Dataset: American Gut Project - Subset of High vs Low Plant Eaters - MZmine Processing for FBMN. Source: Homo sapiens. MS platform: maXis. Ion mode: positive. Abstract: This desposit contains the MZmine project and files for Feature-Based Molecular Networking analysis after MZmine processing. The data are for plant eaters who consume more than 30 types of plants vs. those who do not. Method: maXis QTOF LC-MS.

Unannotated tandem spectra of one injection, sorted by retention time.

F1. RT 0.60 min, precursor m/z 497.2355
[437.2330,10];[438.2314,1];[495.2409,57];[497.2354,100]

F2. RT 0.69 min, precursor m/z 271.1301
[101.0609,8];[111.9955,7];[128.9834,10];[145.0137,7];[161.0678,13];[163.0277,14];[173.0057,7];[175.0286,8];[175.9985,8];[179.1122,7];[181.0322,14];[189.0426,7];[189.0783,11];[207.0530,31];[225.0121,9];[228.1637,10];[242.8340,9];[245.0336,7];[249.1238,10];[251.0786,19];[261.1192,10];[271.1279,100]

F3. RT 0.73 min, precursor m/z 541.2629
[257.0223,2];[364.0452,1];[400.1108,1];[481.2601,9];[482.2637,3];[539.2686,65];[541.2610,100]

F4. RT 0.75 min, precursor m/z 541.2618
[481.2657,14];[482.2652,2];[539.2667,78];[541.2614,100]

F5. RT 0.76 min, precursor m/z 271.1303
[85.0993,3];[98.0982,3];[121.0847,3];[133.0875,3];[134.0036,3];[139.0479,3];[139.1032,4];[140.0011,4];[145.0072,3];[159.0371,5];[174.0677,3];[181.0401,7];[199.1074,4];[207.0540,11];[224.9366,4];[225.0647,9];[233.0636,5];[235.1350,4];[247.0841,3];[251.0767,4];[261.0656,3];[271.1321,100]

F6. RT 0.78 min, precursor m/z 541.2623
[481.2637,18];[482.2649,4];[539.2680,100];[541.2633,84]

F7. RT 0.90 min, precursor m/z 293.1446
[118.9971,9];[123.0487,7];[124.9932,6];[133.0927,9];[148.0628,6];[161.0666,12];[163.0314,13];[174.0720,15];[180.9964,6];[181.0389,9];[193.0950,7];[193.1382,8];[196.0824,14];[203.1104,12];[205.0950,6];[207.0536,17];[223.9656,7];[233.0702,17];[251.0821,33];[265.0141,6];[273.1995,10];[293.1443,100]

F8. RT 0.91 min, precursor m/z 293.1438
[83.0872,6];[116.0630,7];[123.1187,7];[137.0098,6];[144.0762,7];[144.9880,8];[155.0875,11];[163.0234,11];[164.0280,6];[174.0730,6];[193.0650,6];[203.8497,5];[204.9346,6];[205.0941,8];[207.0491,8];[225.0650,8];[238.0802,8];[249.1431,6];[250.9663,5];[251.0839,22];[277.0901,11];[293.1443,100]

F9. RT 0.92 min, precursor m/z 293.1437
[89.0620,3];[100.9654,2];[100.9910,3];[102.0481,2];[113.0322,2];[126.0435,2];[145.0144,2];[181.0365,4];[186.0744,2];[196.9188,2];[198.0989,2];[207.0534,12];[216.0429,2];[233.0699,5];[234.0699,2];[234.0918,2];[247.9644,2];[251.0776,15];[252.0032,2];[271.1385,2];[277.0907,3];[293.1440,100]

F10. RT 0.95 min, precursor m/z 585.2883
[310.9907,3];[525.2934,11];[583.2921,100];[585.2897,83]

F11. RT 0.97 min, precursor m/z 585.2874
[224.9291,2];[286.8040,2];[363.1631,2];[484.2139,2];[525.2900,19];[526.2876,4];[527.2868,2];[583.2943,100];[585.2892,94]

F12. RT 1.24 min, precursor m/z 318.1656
[89.0596,9];[102.0648,6];[120.0482,6];[129.0551,6];[133.0835,7];[136.9491,4];[144.0755,5];[145.0221,5];[157.1262,6];[167.1215,4];[193.0660,8];[202.0740,4];[222.2683,5];[222.8552,5];[233.0666,6];[249.0772,5];[250.9374,5];[253.8721,6];[272.1700,4];[302.8684,5];[316.1595,9];[318.1673,100]

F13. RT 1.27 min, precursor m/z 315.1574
[89.0621,10];[114.0883,5];[133.0853,13];[139.0527,5];[156.0790,5];[163.0318,6];[170.0956,5];[178.9672,6];[189.0455,8];[205.0400,9];[207.0531,10];[225.1123,5];[233.0682,7];[238.0453,5];[246.8983,5];[251.0797,16];[276.1139,5];[277.0976,10];[283.1009,6];[284.8279,8];[313.2363,6];[315.1561,100]

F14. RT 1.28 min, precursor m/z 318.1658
[89.0622,10];[97.0963,4];[102.0721,4];[113.9638,3];[128.0375,5];[129.0411,4];[130.0678,3];[152.0734,5];[158.1033,3];[177.1007,4];[178.0052,3];[203.0520,4];[217.1248,4];[235.0454,3];[242.0264,3];[255.0711,4];[279.1004,3];[289.9464,3];[299.0789,3];[316.1699,3];[316.2508,3];[318.1641,100]

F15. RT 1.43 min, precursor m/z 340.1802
[80.0540,4];[89.0602,14];[126.9829,5];[138.1305,4];[155.0186,4];[161.0611,4];[164.0674,4];[171.1343,4];[174.0703,3];[177.1125,3];[178.1143,3];[179.0885,3];[188.0735,4];[191.1073,4];[202.0259,3];[217.0371,3];[250.0228,6];[270.9005,4];[282.0132,3];[324.1640,4];[338.1319,4];[340.1804,100]

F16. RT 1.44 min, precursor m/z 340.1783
[89.0614,14];[90.0649,3];[91.0523,3];[131.9913,3];[133.0856,6];[155.0649,3];[176.0207,3];[183.0278,5];[194.1180,4];[200.1017,3];[202.0305,4];[214.1064,14];[218.1015,4];[221.1332,4];[226.8988,3];[293.9014,4];[303.0808,3];[306.1681,5];[321.2036,4];[337.6785,4];[338.1775,12];[340.1780,100]

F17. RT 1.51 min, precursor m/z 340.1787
[87.0414,2];[89.0592,7];[124.0795,2];[133.0878,6];[134.0882,3];[143.1131,2];[146.0947,3];[166.0887,3];[168.9278,2];[177.1113,8];[195.1434,2];[201.0107,1];[204.9255,2];[265.1622,2];[269.1133,2];[277.0399,2];[299.3006,2];[305.9380,2];[338.1685,4];[338.2941,2];[338.6737,4];[340.1775,100]

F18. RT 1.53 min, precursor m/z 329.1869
[84.9583,13];[89.0593,100];[91.0517,14];[131.0679,16];[133.0856,49];[156.1203,17];[159.9865,18];[166.0892,64];[168.9250,13];[169.1050,14];[171.0735,15];[188.8702,18];[229.1007,13];[235.8217,15];[238.0406,16];[251.0810,14];[255.9007,18];[263.1111,16];[286.2830,12];[304.9767,13];[327.1348,13];[327.2127,26]

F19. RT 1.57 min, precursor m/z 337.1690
[84.0816,7];[89.0579,24];[125.9871,7];[133.0883,12];[142.9387,6];[144.0796,9];[146.0950,7];[148.0655,7];[163.0274,7];[164.1042,6];[166.0882,6];[177.1145,16];[181.0369,9];[196.0899,6];[223.1072,8];[227.0834,8];[252.0781,7];[259.0820,6];[263.9678,8];[264.1786,7];[277.0971,16];[337.1700,100]

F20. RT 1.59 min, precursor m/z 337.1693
[87.0998,10];[89.0247,10];[89.0598,17];[95.1043,9];[107.0790,9];[129.0508,12];[137.0119,11];[144.0786,13];[151.0469,11];[161.0695,10];[173.0747,9];[174.0749,19];[177.1118,11];[188.0888,11];[193.0406,13];[207.0538,27];[227.1125,10];[277.1000,12];[284.1322,9];[308.0471,12];[315.1579,11];[337.1693,100]

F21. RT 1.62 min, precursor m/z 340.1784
[89.0607,8];[90.0654,2];[133.0859,6];[136.0771,2];[144.0769,2];[169.0128,2];[177.1091,3];[178.1132,2];[215.1287,2];[218.0729,2];[221.1325,2];[228.1243,3];[247.0933,2];[312.8878,2];[320.1938,2];[321.1256,2];[325.8775,2];[332.8432,2];[336.9122,2];[338.1708,4];[338.6690,4];[340.1780,100]

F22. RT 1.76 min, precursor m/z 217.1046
[131.0120,6];[131.9478,6];[133.9294,6];[147.9809,11];[151.9417,8];[196.0031,9];[201.9371,15];[208.1287,12];[211.0123,8];[212.9527,5];[217.1026,100]

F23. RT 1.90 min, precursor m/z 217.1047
[174.0826,6];[188.9688,16];[193.0041,21];[217.1048,100]

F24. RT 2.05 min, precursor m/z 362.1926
[80.0568,4];[89.0609,3];[90.0624,3];[119.9612,3];[124.0879,5];[133.0835,3];[133.1055,4];[150.0505,2];[177.1121,5];[193.0691,5];[211.0836,2];[237.8880,3];[274.8350,3];[298.8312,3];[306.8782,2];[314.1232,4];[317.0828,3];[321.1164,3];[347.1425,3];[359.6844,9];[360.1956,10];[362.1915,100]

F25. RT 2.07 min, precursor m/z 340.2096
[80.0557,8];[84.9570,7];[87.0420,14];[89.0594,100];[90.0613,12];[102.0666,13];[111.0709,10];[124.0795,36];[127.9908,10];[131.0660,11];[133.0854,65];[135.0869,13];[146.0936,13];[155.0983,35];[173.1306,12];[177.0918,7];[177.1136,22];[187.0557,11];[199.1187,6];[228.9075,7];[277.0010,6];[280.8814,8]

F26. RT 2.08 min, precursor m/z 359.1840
[89.0591,55];[124.9908,16];[133.0832,24];[144.0779,12];[161.0610,13];[166.0889,22];[177.1116,16];[178.1168,17];[189.0504,13];[196.0834,10];[199.0515,13];[207.0519,27];[221.1376,12];[277.0983,16];[283.1757,24];[295.0966,11];[311.1051,12];[320.8840,10];[331.1795,10];[339.2242,10];[343.0721,16];[359.1833,100]

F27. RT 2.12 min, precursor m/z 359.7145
[84.9570,32];[89.0581,100];[133.0846,95];[144.0769,52];[146.0952,24];[161.0663,24];[163.0256,24];[166.0901,72];[174.0729,36];[177.1092,95];[188.0856,36];[189.0387,50];[207.0523,71];[225.0788,25];[251.0856,32];[277.0967,30];[278.1011,30];[283.1804,27];[295.1130,29];[321.1196,37];[357.2351,38];[358.1894,32]

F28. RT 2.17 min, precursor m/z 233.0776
[161.0623,5];[186.1814,8];[186.9173,11];[195.0620,11];[215.1235,12];[226.0087,8];[233.0768,100]

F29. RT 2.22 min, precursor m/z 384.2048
[80.0538,1];[89.0576,6];[90.0624,1];[117.0920,2];[124.0815,3];[131.0693,2];[133.0860,8];[166.0863,4];[177.1122,7];[178.1141,2];[188.1063,2];[189.1634,2];[218.0989,2];[241.8941,2];[291.1453,1];[309.1888,2];[361.9789,2];[362.8193,2];[381.6964,8];[382.2028,4];[382.2368,2];[384.2050,100]

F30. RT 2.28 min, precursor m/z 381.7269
[89.0606,79];[124.0789,65];[133.0814,100];[144.0811,37];[148.0591,27];[161.0609,18];[163.0257,39];[166.0555,22];[166.0926,47];[177.1095,46];[178.1176,21];[199.0825,20];[221.1333,19];[223.1566,20];[239.1495,46];[243.0943,19];[249.1321,28];[303.1108,20];[305.1603,25];[311.1817,28];[359.1814,20];[380.1972,24]
